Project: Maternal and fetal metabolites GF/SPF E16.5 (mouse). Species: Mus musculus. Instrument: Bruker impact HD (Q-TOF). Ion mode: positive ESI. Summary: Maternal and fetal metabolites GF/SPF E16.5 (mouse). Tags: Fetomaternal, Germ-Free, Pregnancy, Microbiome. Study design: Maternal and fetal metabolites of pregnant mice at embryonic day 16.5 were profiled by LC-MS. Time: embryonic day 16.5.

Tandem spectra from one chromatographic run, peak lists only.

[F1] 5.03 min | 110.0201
77.9998 Th, 100; 81.9378 Th, 33; 87.0001 Th, 71; 95.0210 Th, 21; 99.0120 Th, 59.

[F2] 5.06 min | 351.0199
84.0459 Th, 7; 133.1009 Th, 5; 137.0067 Th, 7; 215.0739 Th, 19; 238.8872 Th, 6; 253.0479 Th, 12; 271.0118 Th, 7; 271.0614 Th, 100; 272.0633 Th, 14; 311.6771 Th, 5; 325.1473 Th, 6; 347.1121 Th, 6; 348.7982 Th, 6; 351.0179 Th, 45.

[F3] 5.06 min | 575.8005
120.0825 Th, 38; 129.1011 Th, 34; 181.0970 Th, 12; 195.1160 Th, 14; 221.1279 Th, 100; 244.1338 Th, 18; 249.1236 Th, 49; 277.1248 Th, 13; 474.2706 Th, 13; 513.5201 Th, 35; 514.0233 Th, 24; 553.1556 Th, 13; 574.2262 Th, 18; 575.7982 Th, 21.

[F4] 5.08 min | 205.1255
115.0346 Th, 12; 119.0734 Th, 9; 123.0757 Th, 10; 131.9610 Th, 15; 144.9895 Th, 15; 145.0984 Th, 10; 163.9558 Th, 9; 180.9989 Th, 10; 181.9944 Th, 14; 182.9940 Th, 15; 187.1213 Th, 13; 188.0678 Th, 9; 200.9839 Th, 9; 205.1276 Th, 100.

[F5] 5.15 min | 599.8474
104.0541 Th, 10; 121.0828 Th, 9; 136.0751 Th, 8; 147.1174 Th, 9; 155.0797 Th, 15; 183.1470 Th, 12; 254.1483 Th, 11; 470.3278 Th, 12; 470.5316 Th, 8; 479.5173 Th, 8; 570.2374 Th, 8; 597.2706 Th, 8; 598.2966 Th, 8; 599.8463 Th, 100.

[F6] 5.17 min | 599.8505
129.1029 Th, 21; 164.7917 Th, 15; 211.1417 Th, 15; 226.1542 Th, 31; 345.1112 Th, 16; 390.3832 Th, 18; 470.3297 Th, 16; 478.2729 Th, 15; 501.1698 Th, 17; 511.0889 Th, 15; 512.2182 Th, 17; 597.2831 Th, 17; 597.5479 Th, 17; 599.8480 Th, 100.

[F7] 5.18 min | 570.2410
126.0278 Th, 8; 175.1467 Th, 9; 202.9031 Th, 7; 228.1856 Th, 8; 345.0825 Th, 8; 485.7180 Th, 7; 516.2309 Th, 8; 532.1877 Th, 13; 534.2173 Th, 16; 550.2163 Th, 7; 552.2255 Th, 33; 554.2631 Th, 16; 568.5239 Th, 8; 570.2401 Th, 100.

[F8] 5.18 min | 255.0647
88.0499 Th, 7; 126.0151 Th, 8; 172.1057 Th, 10; 179.0392 Th, 6; 182.9533 Th, 5; 191.9646 Th, 8; 197.0042 Th, 8; 199.0318 Th, 8; 199.0752 Th, 5; 205.0935 Th, 9; 209.0689 Th, 5; 210.0672 Th, 6; 237.1530 Th, 5; 255.0649 Th, 100.

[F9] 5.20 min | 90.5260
77.9988 Th, 14; 81.9603 Th, 8; 87.0048 Th, 100; 88.0219 Th, 26.

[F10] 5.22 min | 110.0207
77.9994 Th, 52; 87.0037 Th, 100; 91.0211 Th, 46; 96.0090 Th, 79.

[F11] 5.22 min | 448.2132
76.0232 Th, 16; 162.0284 Th, 14; 179.0533 Th, 29; 198.1244 Th, 16; 200.1172 Th, 15; 216.1395 Th, 33; 254.1144 Th, 14; 265.9651 Th, 15; 301.1573 Th, 100; 319.1686 Th, 15; 347.1117 Th, 13; 446.2977 Th, 26; 446.3674 Th, 54; 448.2089 Th, 80.

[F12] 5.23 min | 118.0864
98.9828 Th, 13; 118.0860 Th, 100.

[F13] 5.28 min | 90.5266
77.9983 Th, 33; 78.9999 Th, 18; 87.0051 Th, 100.

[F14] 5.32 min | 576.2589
168.9530 Th, 52; 179.0464 Th, 21; 337.2488 Th, 45; 417.3198 Th, 23; 462.2662 Th, 45; 463.2705 Th, 26; 480.2711 Th, 100; 516.3004 Th, 40; 524.2385 Th, 23; 534.2026 Th, 23; 554.2578 Th, 44; 554.7482 Th, 44; 555.2498 Th, 31; 576.2635 Th, 44.

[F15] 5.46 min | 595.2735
500.2175 Th, 5; 501.2143 Th, 2; 518.2286 Th, 12; 519.2251 Th, 2; 536.2390 Th, 25; 537.2399 Th, 6; 538.2727 Th, 2; 552.2228 Th, 3; 554.2473 Th, 100; 555.2502 Th, 23; 556.2516 Th, 9; 557.2436 Th, 2; 572.2570 Th, 15; 573.2577 Th, 3.

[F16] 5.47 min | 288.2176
85.0296 Th, 19; 113.0624 Th, 9; 144.0905 Th, 4; 146.1051 Th, 3; 164.0699 Th, 3; 187.0737 Th, 3; 211.1495 Th, 3; 229.1440 Th, 8; 230.1515 Th, 4; 246.1211 Th, 3; 253.1447 Th, 3; 288.2151 Th, 100.

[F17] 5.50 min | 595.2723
518.2200 Th, 7; 536.2365 Th, 18; 537.2444 Th, 8; 552.2278 Th, 48; 553.2366 Th, 13; 554.1807 Th, 6; 554.2445 Th, 100; 555.2440 Th, 15; 556.2445 Th, 10; 558.2281 Th, 5; 562.2452 Th, 6; 570.2427 Th, 25; 571.2400 Th, 12; 572.2548 Th, 16.

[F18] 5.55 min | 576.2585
214.1249 Th, 4; 442.1257 Th, 4; 462.2607 Th, 5; 480.2665 Th, 6; 511.5333 Th, 4; 522.2310 Th, 5; 541.2302 Th, 5; 554.2578 Th, 6; 570.2443 Th, 9; 572.4936 Th, 4; 573.2473 Th, 10; 574.2483 Th, 14; 574.3342 Th, 10; 576.2587 Th, 100.

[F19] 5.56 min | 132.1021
81.0455 Th, 10; 86.0958 Th, 100; 109.0285 Th, 11; 113.9676 Th, 9; 132.0990 Th, 74.

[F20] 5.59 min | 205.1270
75.0276 Th, 8; 121.9667 Th, 12; 134.0292 Th, 11; 160.0391 Th, 8; 163.1162 Th, 9; 163.9898 Th, 12; 176.9717 Th, 8; 180.9919 Th, 9; 182.0439 Th, 9; 183.0019 Th, 9; 183.0341 Th, 8; 187.1099 Th, 30; 200.9118 Th, 7; 205.1239 Th, 100.

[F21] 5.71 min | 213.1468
132.9604 Th, 9; 133.0845 Th, 5; 140.1093 Th, 10; 142.9554 Th, 5; 151.1295 Th, 9; 162.9928 Th, 5; 171.9686 Th, 6; 171.9902 Th, 6; 172.9553 Th, 6; 173.9512 Th, 7; 191.9775 Th, 6; 193.9610 Th, 10; 195.1276 Th, 11; 213.1477 Th, 100.

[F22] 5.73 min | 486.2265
81.0734 Th, 14; 161.1345 Th, 23; 162.0217 Th, 13; 203.0099 Th, 13; 254.1561 Th, 21; 297.1380 Th, 12; 309.0591 Th, 14; 339.1740 Th, 49; 340.1800 Th, 15; 387.1191 Th, 14; 391.9976 Th, 13; 397.0141 Th, 14; 411.2148 Th, 17; 486.2287 Th, 100.

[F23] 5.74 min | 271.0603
98.9770 Th, 8; 125.0947 Th, 7; 134.9932 Th, 9; 149.0235 Th, 6; 155.1836 Th, 11; 161.9975 Th, 11; 165.0184 Th, 6; 189.1165 Th, 5; 215.0652 Th, 5; 217.1221 Th, 5; 228.0902 Th, 7; 243.0663 Th, 5; 261.1138 Th, 7; 271.0585 Th, 100.

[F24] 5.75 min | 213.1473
89.0599 Th, 10; 116.9892 Th, 13; 117.9973 Th, 12; 130.0854 Th, 8; 132.9294 Th, 6; 132.9596 Th, 9; 155.0166 Th, 6; 159.0194 Th, 12; 172.9467 Th, 6; 174.9745 Th, 8; 182.0228 Th, 8; 190.0269 Th, 7; 195.1252 Th, 16; 213.1469 Th, 100.

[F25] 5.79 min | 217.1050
127.1133 Th, 9; 133.0656 Th, 8; 135.0492 Th, 11; 138.1278 Th, 7; 143.0716 Th, 13; 155.9928 Th, 8; 158.0139 Th, 8; 161.0828 Th, 6; 177.0150 Th, 6; 178.0898 Th, 9; 191.0049 Th, 7; 192.9825 Th, 9; 199.1403 Th, 7; 217.1059 Th, 100.

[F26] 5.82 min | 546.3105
156.0337 Th, 22; 179.0513 Th, 11; 295.2034 Th, 9; 309.0926 Th, 11; 319.2365 Th, 20; 337.2505 Th, 29; 338.2483 Th, 11; 492.2798 Th, 100; 493.2782 Th, 26; 494.2745 Th, 18; 510.2859 Th, 34; 528.2959 Th, 20; 544.2651 Th, 22; 546.3038 Th, 18.

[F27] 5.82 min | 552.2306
151.9844 Th, 3; 181.1072 Th, 2; 469.2608 Th, 3; 472.2842 Th, 2; 517.2214 Th, 2; 531.2988 Th, 3; 531.6351 Th, 2; 534.2216 Th, 3; 535.1555 Th, 2; 535.2216 Th, 3; 536.2347 Th, 2; 536.2695 Th, 3; 543.5573 Th, 2; 552.2301 Th, 100.

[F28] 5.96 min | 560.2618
253.1300 Th, 2; 503.2134 Th, 3; 504.2112 Th, 6; 506.2364 Th, 7; 516.1951 Th, 3; 524.2463 Th, 11; 525.2404 Th, 3; 534.1982 Th, 3; 540.2811 Th, 3; 542.2375 Th, 2; 554.2484 Th, 6; 557.2492 Th, 8; 558.2413 Th, 15; 560.2630 Th, 100.

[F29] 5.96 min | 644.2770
181.1665 Th, 2; 305.6771 Th, 3; 462.2740 Th, 6; 500.1743 Th, 3; 500.2253 Th, 9; 519.2289 Th, 3; 536.2344 Th, 10; 537.2016 Th, 2; 554.2459 Th, 100; 555.2490 Th, 21; 556.2543 Th, 2; 560.2548 Th, 3; 563.2300 Th, 2; 572.2552 Th, 6.

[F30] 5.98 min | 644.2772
129.1048 Th, 4; 337.2628 Th, 4; 500.2238 Th, 10; 518.2130 Th, 4; 534.2173 Th, 4; 536.2307 Th, 13; 537.2454 Th, 4; 554.2489 Th, 100; 555.2466 Th, 13; 556.2498 Th, 11; 572.2544 Th, 13; 611.7628 Th, 3; 641.3607 Th, 4; 642.3259 Th, 5.

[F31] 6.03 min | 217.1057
116.9912 Th, 10; 153.1041 Th, 9; 170.9825 Th, 8; 172.1121 Th, 9; 173.9805 Th, 11; 174.9442 Th, 10; 181.1213 Th, 10; 184.0776 Th, 10; 185.1306 Th, 9; 190.1284 Th, 12; 195.0222 Th, 7; 200.0873 Th, 8; 203.1283 Th, 8; 217.1056 Th, 100.

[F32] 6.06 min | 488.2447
116.0152 Th, 16; 162.0193 Th, 15; 169.1024 Th, 12; 170.0162 Th, 7; 213.1318 Th, 11; 341.1908 Th, 50; 342.1882 Th, 16; 346.9984 Th, 7; 360.2016 Th, 7; 395.2064 Th, 7; 413.2037 Th, 8; 414.2205 Th, 12; 486.1415 Th, 8; 488.2402 Th, 100.

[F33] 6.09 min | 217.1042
98.9774 Th, 5; 117.0645 Th, 6; 133.9270 Th, 8; 141.8159 Th, 9; 159.0262 Th, 10; 171.0795 Th, 6; 174.0943 Th, 13; 188.1076 Th, 8; 190.1226 Th, 9; 199.1190 Th, 7; 202.1228 Th, 6; 205.9456 Th, 8; 213.0760 Th, 6; 217.1058 Th, 100.

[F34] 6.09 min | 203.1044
116.9973 Th, 8; 119.9460 Th, 11; 128.9864 Th, 10; 141.0070 Th, 7; 142.9556 Th, 11; 143.0867 Th, 13; 150.9627 Th, 8; 157.9759 Th, 8; 162.0628 Th, 14; 170.0707 Th, 16; 181.0829 Th, 9; 193.0921 Th, 10; 203.1022 Th, 100.

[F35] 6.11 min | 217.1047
98.9765 Th, 7; 100.9895 Th, 7; 107.0026 Th, 8; 148.0767 Th, 9; 149.9387 Th, 9; 152.9726 Th, 10; 155.9713 Th, 9; 159.1190 Th, 7; 171.0963 Th, 12; 174.0598 Th, 9; 184.9999 Th, 10; 185.0488 Th, 11; 212.9812 Th, 9; 217.1054 Th, 100.

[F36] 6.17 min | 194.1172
80.9512 Th, 10; 89.0584 Th, 15; 97.9911 Th, 9; 135.0513 Th, 13; 136.0248 Th, 10; 149.0191 Th, 10; 153.9781 Th, 13; 156.0653 Th, 14; 172.0294 Th, 10; 177.0239 Th, 11; 182.1293 Th, 12; 184.0140 Th, 10; 184.0612 Th, 9; 194.1158 Th, 100.

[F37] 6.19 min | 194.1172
128.9877 Th, 7; 131.0843 Th, 7; 133.0921 Th, 7; 135.0430 Th, 10; 154.9713 Th, 7; 167.0300 Th, 6; 171.9744 Th, 7; 172.0923 Th, 10; 174.9808 Th, 7; 175.0800 Th, 5; 176.9914 Th, 6; 184.0130 Th, 6; 185.0990 Th, 5; 194.1196 Th, 100.

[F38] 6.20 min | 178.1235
98.9748 Th, 6; 118.0343 Th, 8; 119.0496 Th, 28; 137.9668 Th, 8; 147.0309 Th, 7; 149.0162 Th, 7; 149.0933 Th, 8; 159.0184 Th, 6; 162.0512 Th, 7; 166.0406 Th, 9; 166.0730 Th, 7; 167.0515 Th, 10; 174.0148 Th, 7; 178.1208 Th, 100.

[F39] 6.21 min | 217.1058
98.9762 Th, 24; 139.9966 Th, 11; 158.0989 Th, 10; 173.9854 Th, 14; 175.0552 Th, 9; 175.1343 Th, 13; 177.0244 Th, 10; 177.1197 Th, 9; 181.0343 Th, 11; 184.1016 Th, 10; 190.0940 Th, 11; 206.0216 Th, 14; 206.0915 Th, 13; 217.1071 Th, 100.

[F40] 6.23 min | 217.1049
131.0872 Th, 13; 132.9576 Th, 9; 133.9336 Th, 21; 134.0548 Th, 9; 136.0644 Th, 9; 157.0219 Th, 11; 162.0919 Th, 17; 168.9168 Th, 13; 174.0915 Th, 9; 187.9534 Th, 8; 189.1152 Th, 14; 193.0008 Th, 18; 210.9846 Th, 12; 217.1042 Th, 100.

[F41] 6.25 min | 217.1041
136.0696 Th, 7; 140.9961 Th, 7; 141.1199 Th, 7; 151.9881 Th, 9; 153.9439 Th, 9; 155.9685 Th, 8; 156.0922 Th, 7; 174.0938 Th, 7; 175.0586 Th, 7; 194.0168 Th, 8; 198.0258 Th, 10; 201.1108 Th, 10; 214.0965 Th, 8; 217.1063 Th, 100.

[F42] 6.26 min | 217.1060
98.9778 Th, 9; 100.9900 Th, 5; 123.0775 Th, 6; 133.9303 Th, 4; 148.0802 Th, 5; 159.9997 Th, 5; 173.9620 Th, 5; 176.1033 Th, 8; 188.1177 Th, 7; 192.9923 Th, 9; 194.9410 Th, 7; 198.9997 Th, 8; 213.9732 Th, 6; 217.1060 Th, 100.

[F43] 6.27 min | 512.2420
162.0235 Th, 25; 179.0476 Th, 64; 235.1463 Th, 18; 245.1259 Th, 17; 280.1759 Th, 25; 298.9161 Th, 18; 305.0329 Th, 21; 337.2562 Th, 28; 365.1923 Th, 46; 366.1906 Th, 29; 383.2094 Th, 26; 462.2770 Th, 27; 510.2964 Th, 18; 512.2431 Th, 100.

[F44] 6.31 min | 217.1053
98.9744 Th, 9; 134.9640 Th, 9; 140.0013 Th, 11; 150.9725 Th, 13; 155.9733 Th, 13; 156.9827 Th, 10; 158.0764 Th, 10; 158.9948 Th, 13; 165.0538 Th, 10; 174.9548 Th, 11; 175.1077 Th, 12; 177.0039 Th, 12; 195.0181 Th, 10; 217.1053 Th, 100.

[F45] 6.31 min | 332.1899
76.0236 Th, 9; 95.0824 Th, 5; 109.1071 Th, 5; 132.0122 Th, 9; 136.0551 Th, 6; 205.0981 Th, 7; 212.1094 Th, 14; 255.0959 Th, 6; 286.1819 Th, 13; 313.2894 Th, 5; 315.1650 Th, 7; 323.1245 Th, 6; 330.2229 Th, 7; 332.1880 Th, 100.

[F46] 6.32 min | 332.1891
98.9772 Th, 5; 128.9860 Th, 5; 132.0101 Th, 10; 137.0933 Th, 7; 149.0617 Th, 9; 151.0572 Th, 5; 172.9570 Th, 5; 177.0309 Th, 5; 195.0854 Th, 5; 286.1807 Th, 12; 288.1464 Th, 5; 315.1598 Th, 5; 315.2298 Th, 6; 332.1899 Th, 100.

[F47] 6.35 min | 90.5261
77.9995 Th, 21; 78.0629 Th, 3; 82.9949 Th, 8; 87.0045 Th, 100; 88.0023 Th, 8; 88.0226 Th, 8.

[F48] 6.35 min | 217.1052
98.9789 Th, 21; 117.0394 Th, 13; 134.9638 Th, 10; 156.9856 Th, 9; 158.1502 Th, 10; 172.0437 Th, 10; 173.9815 Th, 12; 174.9725 Th, 9; 177.1114 Th, 10; 178.0125 Th, 11; 184.0971 Th, 11; 188.0788 Th, 12; 214.0862 Th, 14; 217.1056 Th, 100.

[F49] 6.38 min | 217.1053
90.9470 Th, 7; 131.9755 Th, 6; 133.9259 Th, 8; 143.9602 Th, 8; 149.9733 Th, 10; 160.0797 Th, 8; 176.1510 Th, 6; 181.0386 Th, 8; 192.9759 Th, 9; 197.0021 Th, 9; 198.9583 Th, 6; 205.0261 Th, 10; 206.0763 Th, 13; 217.1048 Th, 100.

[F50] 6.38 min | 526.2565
145.1007 Th, 13; 179.0487 Th, 14; 187.1456 Th, 8; 201.1635 Th, 8; 276.1731 Th, 9; 300.9400 Th, 8; 379.2051 Th, 27; 380.2084 Th, 28; 411.2935 Th, 11; 428.9921 Th, 9; 451.2194 Th, 12; 480.2011 Th, 8; 489.2731 Th, 8; 526.2576 Th, 100.

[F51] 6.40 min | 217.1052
131.0019 Th, 11; 150.9805 Th, 11; 156.9773 Th, 9; 172.1210 Th, 10; 173.0682 Th, 10; 174.0949 Th, 9; 177.0398 Th, 9; 191.0542 Th, 10; 193.0018 Th, 10; 193.0336 Th, 10; 196.0171 Th, 11; 199.1622 Th, 16; 204.0151 Th, 14; 217.1031 Th, 100.

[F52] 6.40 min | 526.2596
119.0895 Th, 9; 139.1133 Th, 9; 144.0107 Th, 10; 173.1376 Th, 8; 207.1437 Th, 8; 308.0992 Th, 9; 353.1917 Th, 10; 379.2103 Th, 33; 380.1876 Th, 9; 380.2108 Th, 9; 397.2030 Th, 12; 397.2420 Th, 8; 433.2185 Th, 8; 526.2578 Th, 100.

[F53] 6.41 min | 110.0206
77.9972 Th, 14; 87.0049 Th, 100; 88.0058 Th, 54; 89.0066 Th, 15; 98.0144 Th, 29; 99.0149 Th, 45.

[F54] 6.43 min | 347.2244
97.0635 Th, 16; 109.0648 Th, 9; 133.1026 Th, 5; 163.1573 Th, 3; 170.0201 Th, 3; 261.7870 Th, 3; 265.1949 Th, 4; 269.0267 Th, 3; 269.1749 Th, 5; 287.2264 Th, 3; 310.9866 Th, 3; 311.0655 Th, 5; 334.6540 Th, 3; 347.2208 Th, 100.

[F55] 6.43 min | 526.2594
85.0130 Th, 14; 133.1046 Th, 13; 162.0214 Th, 17; 179.0483 Th, 28; 218.1903 Th, 15; 294.1882 Th, 15; 379.2051 Th, 88; 380.2048 Th, 14; 485.2589 Th, 17; 487.2665 Th, 26; 505.2831 Th, 29; 506.2884 Th, 13; 524.2994 Th, 18; 526.2585 Th, 100.

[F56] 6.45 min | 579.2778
502.2289 Th, 11; 503.2343 Th, 3; 520.2413 Th, 16; 521.2380 Th, 5; 538.2528 Th, 54; 539.2568 Th, 18; 540.2518 Th, 4; 556.1945 Th, 5; 556.2609 Th, 100; 557.2654 Th, 23; 558.2671 Th, 8; 559.2596 Th, 2; 560.2387 Th, 2; 561.2759 Th, 2.

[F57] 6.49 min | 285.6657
81.0683 Th, 27; 178.0797 Th, 17; 190.0939 Th, 29; 206.1162 Th, 49; 215.1220 Th, 100; 224.1277 Th, 84; 225.1294 Th, 17; 233.1293 Th, 73; 236.1375 Th, 18; 251.1045 Th, 18; 260.1448 Th, 20; 263.1481 Th, 57; 272.1509 Th, 40; 274.1557 Th, 31.

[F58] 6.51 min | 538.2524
112.0898 Th, 4; 391.1943 Th, 5; 395.4593 Th, 4; 403.3186 Th, 6; 494.2321 Th, 4; 502.2274 Th, 28; 503.2355 Th, 17; 512.2521 Th, 5; 517.2073 Th, 7; 519.2057 Th, 6; 520.2316 Th, 13; 520.2924 Th, 4; 521.2495 Th, 11; 538.2510 Th, 100.

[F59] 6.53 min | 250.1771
98.9724 Th, 6; 104.1081 Th, 9; 131.0025 Th, 10; 131.0835 Th, 8; 160.9561 Th, 10; 188.0944 Th, 11; 189.0006 Th, 7; 190.0014 Th, 7; 224.0874 Th, 10; 228.0532 Th, 9; 233.1203 Th, 8; 234.1701 Th, 7; 248.1294 Th, 6; 250.1796 Th, 100.

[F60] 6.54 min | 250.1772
114.9669 Th, 9; 150.9660 Th, 7; 161.0132 Th, 11; 173.0116 Th, 9; 184.9967 Th, 23; 189.0188 Th, 10; 203.0079 Th, 16; 208.0008 Th, 8; 209.9521 Th, 13; 210.0437 Th, 8; 214.0879 Th, 12; 231.1733 Th, 11; 240.1178 Th, 10; 250.1774 Th, 100.

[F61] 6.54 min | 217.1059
98.9740 Th, 12; 139.0098 Th, 8; 145.0218 Th, 9; 151.9697 Th, 10; 158.0143 Th, 19; 165.0304 Th, 7; 170.9054 Th, 7; 176.9766 Th, 8; 180.9912 Th, 8; 191.0213 Th, 9; 193.0236 Th, 8; 199.0144 Th, 7; 209.9984 Th, 10; 217.1055 Th, 100.

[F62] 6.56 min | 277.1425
97.0988 Th, 10; 121.0956 Th, 12; 128.9845 Th, 12; 149.0259 Th, 10; 163.1533 Th, 22; 176.9935 Th, 15; 183.0774 Th, 11; 188.0231 Th, 11; 199.1568 Th, 10; 219.0314 Th, 10; 253.0824 Th, 11; 259.1324 Th, 15; 259.1722 Th, 100; 260.1735 Th, 23.

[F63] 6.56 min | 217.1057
98.9743 Th, 9; 133.0945 Th, 13; 135.0033 Th, 13; 140.0011 Th, 10; 151.1484 Th, 9; 174.0907 Th, 9; 174.9876 Th, 19; 181.1635 Th, 11; 190.1213 Th, 13; 192.9715 Th, 10; 193.0065 Th, 9; 193.0266 Th, 9; 194.0230 Th, 13; 217.1025 Th, 100.

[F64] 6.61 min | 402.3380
83.0858 Th, 11; 133.1073 Th, 11; 161.1330 Th, 11; 270.9908 Th, 12; 313.9945 Th, 13; 326.6556 Th, 14; 330.9338 Th, 12; 347.0003 Th, 13; 347.1760 Th, 12; 352.9795 Th, 15; 371.2450 Th, 12; 377.0146 Th, 12; 400.2345 Th, 11; 402.3374 Th, 100.

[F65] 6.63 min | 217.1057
91.0552 Th, 6; 95.0852 Th, 8; 146.9638 Th, 7; 148.0043 Th, 11; 158.0405 Th, 6; 158.0873 Th, 6; 169.9910 Th, 8; 174.9562 Th, 8; 175.0125 Th, 9; 186.0361 Th, 9; 188.0717 Th, 12; 193.1566 Th, 10; 199.0947 Th, 7; 217.1056 Th, 100.

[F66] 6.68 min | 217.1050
128.9846 Th, 7; 130.9964 Th, 6; 136.9559 Th, 8; 145.1032 Th, 12; 148.0643 Th, 7; 151.1504 Th, 10; 152.9497 Th, 7; 172.1065 Th, 12; 176.9714 Th, 20; 177.0568 Th, 9; 189.8899 Th, 16; 195.0177 Th, 9; 197.0716 Th, 4; 217.1040 Th, 100.

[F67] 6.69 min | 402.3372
124.1194 Th, 8; 130.0872 Th, 10; 136.0632 Th, 8; 171.1138 Th, 10; 179.0137 Th, 9; 213.9696 Th, 8; 241.1994 Th, 8; 309.1680 Th, 7; 355.2996 Th, 9; 360.1632 Th, 8; 367.2030 Th, 8; 371.8848 Th, 11; 391.2750 Th, 8; 402.3393 Th, 100.

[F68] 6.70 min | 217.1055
97.9900 Th, 8; 123.0178 Th, 13; 146.0438 Th, 7; 152.9687 Th, 7; 154.9725 Th, 7; 157.0144 Th, 16; 159.0097 Th, 7; 160.0742 Th, 12; 174.9866 Th, 8; 175.9160 Th, 8; 188.0707 Th, 8; 207.1642 Th, 10; 209.0827 Th, 8; 217.1052 Th, 100.

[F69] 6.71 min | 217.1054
90.9757 Th, 9; 93.9836 Th, 10; 112.9924 Th, 6; 146.9933 Th, 7; 151.9397 Th, 6; 156.9980 Th, 7; 158.0357 Th, 9; 173.1238 Th, 6; 183.0094 Th, 8; 184.0181 Th, 11; 192.9789 Th, 6; 194.0872 Th, 13; 204.0894 Th, 8; 217.1037 Th, 100.

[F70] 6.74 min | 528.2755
85.0164 Th, 10; 194.9941 Th, 11; 278.1922 Th, 12; 296.1990 Th, 20; 381.2175 Th, 34; 384.4705 Th, 10; 397.0994 Th, 10; 411.0226 Th, 17; 425.9289 Th, 16; 460.0317 Th, 9; 501.0234 Th, 10; 503.2069 Th, 10; 525.2967 Th, 10; 528.2762 Th, 100.

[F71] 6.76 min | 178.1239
87.0433 Th, 9; 88.0193 Th, 10; 99.9911 Th, 10; 131.0854 Th, 10; 132.9525 Th, 6; 149.0203 Th, 11; 155.0527 Th, 9; 166.9581 Th, 8; 176.0714 Th, 6; 178.1231 Th, 100.

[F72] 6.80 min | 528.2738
76.0231 Th, 13; 136.0607 Th, 11; 145.0639 Th, 19; 162.0201 Th, 8; 179.0469 Th, 8; 184.0729 Th, 13; 296.2085 Th, 18; 381.2166 Th, 47; 388.9610 Th, 9; 411.0539 Th, 9; 469.9442 Th, 8; 510.2847 Th, 11; 511.2812 Th, 9; 528.2733 Th, 100.

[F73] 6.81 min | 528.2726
97.9921 Th, 11; 109.1000 Th, 14; 217.1258 Th, 11; 244.0762 Th, 11; 252.1655 Th, 11; 285.0196 Th, 11; 289.0554 Th, 11; 381.2092 Th, 29; 382.2232 Th, 12; 399.2305 Th, 31; 453.2538 Th, 11; 462.2723 Th, 11; 519.5208 Th, 11; 528.2733 Th, 100.

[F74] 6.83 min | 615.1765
184.0728 Th, 15; 308.3074 Th, 8; 317.2066 Th, 9; 350.7113 Th, 9; 386.1429 Th, 8; 463.0793 Th, 9; 487.2937 Th, 9; 497.1613 Th, 15; 512.5162 Th, 10; 516.0871 Th, 8; 533.0159 Th, 9; 556.1649 Th, 13; 595.2773 Th, 8; 615.1760 Th, 100.

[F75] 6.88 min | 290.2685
122.0795 Th, 2; 190.9150 Th, 3; 190.9988 Th, 3; 210.2192 Th, 3; 210.9765 Th, 2; 228.9622 Th, 2; 242.2481 Th, 22; 243.2511 Th, 6; 244.2582 Th, 2; 246.1549 Th, 2; 253.0822 Th, 2; 266.9852 Th, 3; 288.2901 Th, 12; 290.2696 Th, 100.

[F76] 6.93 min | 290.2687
100.1066 Th, 8; 106.0848 Th, 12; 116.9567 Th, 8; 146.9206 Th, 6; 157.1179 Th, 7; 162.0887 Th, 6; 194.9801 Th, 7; 225.0247 Th, 7; 242.2481 Th, 20; 268.0471 Th, 11; 270.9608 Th, 7; 272.2556 Th, 15; 288.2915 Th, 100; 290.2682 Th, 78.

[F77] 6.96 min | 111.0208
78.9998 Th, 73; 87.0038 Th, 51; 88.0017 Th, 60; 91.0054 Th, 58; 96.0111 Th, 100; 97.0094 Th, 93; 100.0144 Th, 55; 100.0314 Th, 55; 109.0221 Th, 67.

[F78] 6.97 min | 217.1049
97.0679 Th, 8; 127.0267 Th, 12; 128.9839 Th, 9; 137.0613 Th, 9; 140.9945 Th, 7; 147.0780 Th, 12; 171.0378 Th, 10; 173.9187 Th, 10; 192.9733 Th, 10; 203.1282 Th, 8; 204.1190 Th, 21; 205.0628 Th, 12; 208.1026 Th, 11; 217.1042 Th, 100.

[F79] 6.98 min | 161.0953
101.9474 Th, 9; 117.0688 Th, 6; 118.0488 Th, 17; 121.0675 Th, 11; 129.0681 Th, 14; 131.0410 Th, 10; 131.0810 Th, 9; 133.0775 Th, 7; 146.0687 Th, 12; 161.0969 Th, 100.

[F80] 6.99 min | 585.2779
104.1113 Th, 5; 184.0730 Th, 25; 308.0757 Th, 7; 439.2102 Th, 5; 487.3097 Th, 5; 497.0058 Th, 4; 549.2705 Th, 6; 566.3133 Th, 16; 567.2703 Th, 10; 567.3277 Th, 6; 568.1311 Th, 4; 568.2703 Th, 5; 582.3316 Th, 5; 585.2797 Th, 100.

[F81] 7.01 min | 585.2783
104.1036 Th, 9; 125.0003 Th, 7; 184.0753 Th, 23; 233.0595 Th, 8; 312.9178 Th, 8; 328.9775 Th, 7; 487.3119 Th, 11; 523.2355 Th, 10; 550.2667 Th, 8; 566.3354 Th, 14; 567.2640 Th, 26; 567.3229 Th, 7; 568.2628 Th, 7; 585.2770 Th, 100.

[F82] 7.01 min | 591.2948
136.0603 Th, 11; 142.9382 Th, 12; 308.0913 Th, 10; 377.3291 Th, 10; 407.9885 Th, 11; 472.2629 Th, 9; 506.5960 Th, 12; 507.3180 Th, 10; 525.3116 Th, 10; 584.4907 Th, 10; 588.2825 Th, 9; 589.2540 Th, 17; 589.3017 Th, 25; 591.2953 Th, 100.

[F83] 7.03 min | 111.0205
78.9984 Th, 32; 87.0050 Th, 100; 88.0034 Th, 44; 97.0112 Th, 33; 98.0173 Th, 26; 99.0125 Th, 68; 99.9491 Th, 21; 109.0204 Th, 37; 109.1487 Th, 15.

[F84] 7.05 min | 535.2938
184.0752 Th, 10; 201.0840 Th, 13; 260.9928 Th, 8; 435.2567 Th, 14; 436.2597 Th, 17; 453.2747 Th, 31; 454.2730 Th, 11; 471.2754 Th, 24; 489.2826 Th, 42; 490.2872 Th, 19; 503.5428 Th, 10; 507.2969 Th, 100; 508.3116 Th, 17; 523.5644 Th, 9.

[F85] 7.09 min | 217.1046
98.9767 Th, 12; 112.0458 Th, 11; 148.0620 Th, 13; 158.0116 Th, 11; 158.1029 Th, 19; 159.0019 Th, 11; 184.0161 Th, 13; 191.0438 Th, 16; 192.9722 Th, 14; 194.0273 Th, 11; 195.0673 Th, 14; 209.0484 Th, 11; 210.9944 Th, 13; 217.1064 Th, 100.

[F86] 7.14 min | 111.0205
77.9892 Th, 23; 79.9990 Th, 26; 87.0037 Th, 100; 88.0058 Th, 90; 88.0233 Th, 20; 91.0086 Th, 10; 99.0145 Th, 42; 100.0187 Th, 39; 105.0124 Th, 20; 108.0198 Th, 30.

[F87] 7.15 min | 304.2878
104.0693 Th, 27; 122.0790 Th, 100; 157.1005 Th, 31; 174.1319 Th, 28; 188.0607 Th, 31; 199.0359 Th, 31; 222.9772 Th, 27; 231.1490 Th, 27; 233.0715 Th, 32; 244.9160 Th, 28; 249.9687 Th, 35; 253.1435 Th, 31; 263.0444 Th, 31; 282.9939 Th, 32.

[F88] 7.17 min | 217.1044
76.0814 Th, 10; 105.0318 Th, 6; 119.0637 Th, 10; 133.9640 Th, 9; 150.9680 Th, 5; 152.1555 Th, 7; 152.9725 Th, 5; 153.9392 Th, 6; 175.0035 Th, 11; 176.0196 Th, 12; 179.0384 Th, 6; 193.0051 Th, 5; 194.1026 Th, 8; 217.1061 Th, 100.

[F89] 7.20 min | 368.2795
81.0726 Th, 8; 85.0281 Th, 14; 99.0282 Th, 8; 113.0260 Th, 9; 144.1013 Th, 8; 147.1163 Th, 12; 184.0766 Th, 15; 263.2000 Th, 11; 274.1440 Th, 8; 308.0748 Th, 10; 326.3000 Th, 10; 366.1467 Th, 12; 366.2321 Th, 10; 368.2786 Th, 100.

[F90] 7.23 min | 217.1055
133.9584 Th, 8; 134.8870 Th, 10; 137.0388 Th, 7; 138.9944 Th, 8; 140.9959 Th, 13; 152.9721 Th, 13; 156.0077 Th, 9; 159.0084 Th, 7; 162.0919 Th, 8; 165.0083 Th, 11; 175.0700 Th, 8; 194.0389 Th, 10; 215.2635 Th, 10; 217.1042 Th, 100.

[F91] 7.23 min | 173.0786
86.0960 Th, 11; 130.0635 Th, 10; 131.9287 Th, 14; 132.0991 Th, 6; 132.9563 Th, 15; 140.9972 Th, 14; 142.0674 Th, 9; 149.9421 Th, 5; 150.0131 Th, 13; 150.8991 Th, 5; 150.9678 Th, 5; 152.0537 Th, 10; 173.0788 Th, 100.
